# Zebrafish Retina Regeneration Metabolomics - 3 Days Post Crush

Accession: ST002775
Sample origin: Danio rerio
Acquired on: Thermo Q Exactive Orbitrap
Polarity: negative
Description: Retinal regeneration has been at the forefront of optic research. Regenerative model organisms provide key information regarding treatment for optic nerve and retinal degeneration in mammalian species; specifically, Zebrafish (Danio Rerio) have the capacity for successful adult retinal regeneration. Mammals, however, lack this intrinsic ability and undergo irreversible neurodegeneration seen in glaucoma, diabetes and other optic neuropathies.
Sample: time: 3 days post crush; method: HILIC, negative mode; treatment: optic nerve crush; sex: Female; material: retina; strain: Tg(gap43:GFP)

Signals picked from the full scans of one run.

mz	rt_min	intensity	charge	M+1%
190.859	4.44	1.8e5	-	-
312.899	4.44	1.7e5	-	-
192.856	4.44	1.2e5	-	-
172.830	4.44	9.8e4	-	-
392.906	4.44	9.0e4	-	-
144.866	4.44	5.7e4	-	-
310.957	4.44	5.6e4	-	-
294.943	4.44	4.0e4	-	-
572.807	4.44	4.0e4	-	-
257.961	4.44	4.0e4	-	-
375.895	4.44	3.0e4	-	-
234.922	4.46	1.9e5	-	-
142.040	4.46	3.5e4	-	-
194.111	4.46	3.2e4	-	-
170.091	4.48	8.3e4	-	-
205.160	4.48	3.9e4	-	-
268.902	4.49	1.3e5	-	-
444.865	4.49	4.8e4	-	-
346.868	4.49	4.4e4	-	-
344.871	4.49	4.1e4	-	-
128.998	4.49	4.0e4	-	-
132.056	4.49	4.0e4	-	-
424.857	4.49	4.0e4	-	-
330.957	4.49	3.9e4	-	-
315.929	4.49	3.4e4	-	-
247.171	4.49	2.8e4	-	-
252.884	4.49	2.8e4	-	-
196.994	4.51	2.4e5	-	-
156.912	4.51	1.4e5	-	-
346.879	4.51	1.3e5	-	-
196.025	4.51	1.3e5	-	-
212.929	4.51	1.2e5	-	-
120.016	4.51	7.9e4	-	-
294.987	4.51	7.3e4	-	-
290.906	4.51	6.7e4	-	-
162.077	4.51	6.5e4	-	-
137.046	4.51	6.2e4	-	-
102.956	4.51	5.4e4	-	-
121.013	4.51	5.2e4	-	-
139.050	4.51	5.0e4	-	-
230.917	4.51	4.9e4	-	-
179.997	4.51	4.7e4	-	-
240.946	4.51	4.7e4	-	-
192.955	4.51	3.8e4	-	-
122.975	4.51	3.7e4	-	-
145.013	4.51	3.5e4	-	-
182.955	4.51	3.2e4	-	-
151.051	4.51	3.2e4	-	-
218.963	4.53	2.0e5	-	-
165.022	4.53	1.7e5	-	-
446.849	4.53	1.4e5	1	36
237.953	4.53	1.2e5	-	-
68.013	4.53	1.0e5	-	-
180.037	4.53	6.6e4	-	-
222.044	4.53	5.6e4	-	-
197.048	4.53	5.0e4	-	-
231.088	4.53	4.3e4	-	-
158.910	4.53	4.1e4	-	-
112.921	4.53	3.9e4	-	-
323.962	4.53	3.7e4	-	-
413.930	4.53	3.6e4	-	-
191.092	4.53	3.5e4	-	-
126.019	4.53	3.3e4	-	-
144.020	4.53	2.9e4	-	-
314.931	4.55	2.6e5	-	-
87.019	4.55	9.5e4	-	-
348.876	4.55	5.8e4	-	-
332.941	4.55	5.7e4	-	-
410.828	4.55	3.8e4	-	-
96.975	4.55	3.7e4	-	-
146.035	4.55	3.2e4	-	-
195.051	4.55	3.0e4	-	-
138.030	4.55	3.0e4	-	-
524.827	4.55	2.8e4	-	-
215.092	4.55	2.6e4	-	-
156.056	4.55	2.6e4	-	-
428.839	4.56	1.4e5	1	38
258.974	4.56	8.5e4	-	-
155.065	4.56	8.0e4	-	-
168.043	4.56	7.3e4	-	-
259.972	4.56	5.3e4	-	-
155.004	4.56	4.8e4	-	-
275.881	4.56	3.3e4	-	-
187.107	4.56	2.5e4	-	-
242.080	4.58	1.1e5	-	-
170.091	4.58	8.7e4	-	-
300.022	4.58	8.1e4	-	-
174.962	4.58	6.2e4	-	-
317.942	4.58	4.9e4	-	-
337.949	4.58	3.6e4	-	-
164.035	4.58	3.4e4	-	-
391.909	4.60	5.7e4	-	-
269.249	4.60	3.4e4	-	-
508.814	4.60	3.3e4	-	-
156.920	4.60	2.4e4	-	-
270.004	4.62	1.2e5	-	-
252.979	4.62	1.1e5	-	-
410.919	4.62	3.7e4	-	-
133.040	4.62	3.4e4	-	-
251.149	4.62	3.2e4	-	-
